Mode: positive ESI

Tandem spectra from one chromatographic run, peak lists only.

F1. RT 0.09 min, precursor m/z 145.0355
56.9654 4
71.0495 3
83.0130 2
84.9600 100
85.0287 3
85.9633 2
97.0079 4
99.0443 10
102.9705 27
120.9811 16
121.9664 6
122.0195 53
127.0395 3

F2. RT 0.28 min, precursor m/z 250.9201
80.9481 5
82.9451 2
132.9875 3
134.0191 6
134.0326 3
135.0030 100
140.0685 2
191.0406 26
191.0768 16
192.0439 3
194.0223 3

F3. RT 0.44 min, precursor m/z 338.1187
62.9822 7
104.1071 2
143.0320 3
162.0552 10
174.0868 10
176.0661 13
218.0769 100
219.0804 5
221.0190 4
280.0915 4
338.1198 6

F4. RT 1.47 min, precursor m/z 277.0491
64.8854 3
84.9599 6
122.9373 4
130.0496 4
192.0330 17
197.8913 4
204.9342 4
210.0442 63
213.9228 13
215.9028 4
228.0549 19
230.9583 4
231.9351 3
236.0234 55
254.0336 100
271.0991 4
272.0451 6

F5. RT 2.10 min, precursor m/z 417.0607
92.1087 7
105.9056 7
182.8265 6
185.0884 5
190.1141 6
194.8418 6
236.0234 100
246.0084 14
254.0342 15
264.0182 27
278.0329 10
279.0627 7
288.0196 12
306.0300 39
310.8802 8
334.0232 24
367.7460 7

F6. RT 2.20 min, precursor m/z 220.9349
69.0237 2
72.9609 2
84.9600 2
90.9768 100
130.0654 3
132.0444 4
146.0602 19
147.0649 2
150.0920 2
158.0601 22
161.0611 3
174.0552 68
174.9848 9
175.0587 12
198.0005 5

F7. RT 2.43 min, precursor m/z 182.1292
56.9427 2
72.9375 10
90.9478 6
113.9639 100
123.0443 2
131.9745 54
141.9589 19
159.9695 27
176.9804 3
182.1295 7

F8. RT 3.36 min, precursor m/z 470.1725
131.8743 3
134.9988 4
140.0695 4
191.0491 38
192.0562 22
200.8947 3
210.0607 3
286.7654 3
298.1407 5
367.1107 17
383.1044 100
384.1081 10
396.1349 7
470.1741 7

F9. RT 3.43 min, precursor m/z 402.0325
109.0649 3
132.0769 26
191.1434 5
209.1541 3
213.0070 4
299.0591 14
315.0532 3
317.0701 9
333.0648 5
361.0058 21
379.0167 100
380.0209 9
397.0287 5
402.0326 2

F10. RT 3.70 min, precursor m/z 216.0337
56.9654 24
67.0553 3
74.0968 3
80.9482 5
96.8727 3
132.1021 4
146.9244 4
157.0264 78
161.0477 5
202.0338 4
211.0282 100

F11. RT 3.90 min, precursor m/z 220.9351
69.0706 10
90.9768 100
119.9624 2
143.0861 2
147.0818 2
174.9850 14
175.0301 2
198.0023 8
202.1226 4

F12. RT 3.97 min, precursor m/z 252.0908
56.9654 10
80.9482 4
97.0651 3
203.0957 35
210.9518 3
211.0459 2
211.0644 5
221.1063 14
229.0751 38
247.0855 100
248.0879 3

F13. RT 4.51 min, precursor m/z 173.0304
86.0967 3
99.0034 10
122.0194 58
130.0395 4
130.9663 3
132.0037 14
148.9771 9
150.0144 100

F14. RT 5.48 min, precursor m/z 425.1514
57.9198 3
66.9272 3
84.0252 3
86.0158 3
90.9770 39
129.0299 3
158.0013 3
220.9349 21
288.9223 17
291.9724 3
298.2301 4
425.1490 100

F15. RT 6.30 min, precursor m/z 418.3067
90.0551 25
114.0664 3
132.0769 100
133.0808 2
418.3070 22

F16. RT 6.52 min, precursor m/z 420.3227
90.0551 24
114.0664 4
132.0770 100
420.3227 25

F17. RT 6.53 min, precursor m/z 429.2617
79.9037 4
95.0858 5
95.9174 4
105.0700 11
131.0860 4
184.0743 7
293.1964 5
429.2619 100

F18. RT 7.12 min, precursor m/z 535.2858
62.9821 3
104.1071 4
104.9925 100
116.9925 11
135.0030 9
327.2270 5
341.2443 4
369.2385 12
467.2991 15
468.3037 2
475.3079 2

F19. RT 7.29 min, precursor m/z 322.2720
56.9658 3
71.0859 4
169.0450 4
184.0737 6
230.9452 4
240.0971 4
282.2161 4
322.2722 100

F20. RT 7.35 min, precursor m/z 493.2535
90.9768 29
112.0508 11
220.9358 4
288.9231 7
301.2118 6
425.2666 100
426.2694 14

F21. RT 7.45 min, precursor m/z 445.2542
90.9768 30
377.2671 100
378.2705 10

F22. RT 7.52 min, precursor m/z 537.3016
62.9823 4
90.9768 19
104.1072 3
104.9925 100
116.9924 10
135.0031 10
159.0031 2
165.0138 6
184.0731 3
189.0134 3
207.0247 6
329.2430 26
330.2433 2
343.2591 17
371.2541 25
372.2577 3
457.3512 3
469.3142 17

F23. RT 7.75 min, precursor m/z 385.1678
131.0003 24
140.9847 46
143.0005 23
155.0005 35
157.0161 19
167.0004 29
169.0161 31
170.9951 21
174.9906 51
181.0160 17
183.0318 21
184.0738 21
186.9906 21
189.0060 100
205.0150 19
209.0109 24
211.0268 28
215.0200 19

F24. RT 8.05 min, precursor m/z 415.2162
86.0968 3
184.0735 11
343.1951 100
344.1988 10
361.2045 8

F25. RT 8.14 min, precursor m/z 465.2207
325.2118 43
326.2145 4
397.2332 100
398.2369 11

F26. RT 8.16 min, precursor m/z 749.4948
86.0966 3
184.0737 21
325.2116 35
326.2146 2
397.2332 100
398.2363 10

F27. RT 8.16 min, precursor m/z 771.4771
81.0700 2
86.0964 10
146.9819 8
184.0737 54
325.2114 47
326.2166 2
385.2741 5
397.2334 100
398.2366 9
771.4693 2

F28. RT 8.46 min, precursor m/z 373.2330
116.9926 4
301.2113 53
302.2148 4
313.3014 1
373.2333 100

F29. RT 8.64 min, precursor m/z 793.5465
71.0735 4
86.0966 53
125.0000 5
140.0685 6
146.9821 34
184.0737 100
185.0764 9
310.3110 5
313.2748 2
502.5005 2
542.4913 43
543.4951 5
666.4861 21
667.4913 4
725.5597 20
726.5519 3

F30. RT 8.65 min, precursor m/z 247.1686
124.0872 100
173.1326 14
247.1706 5
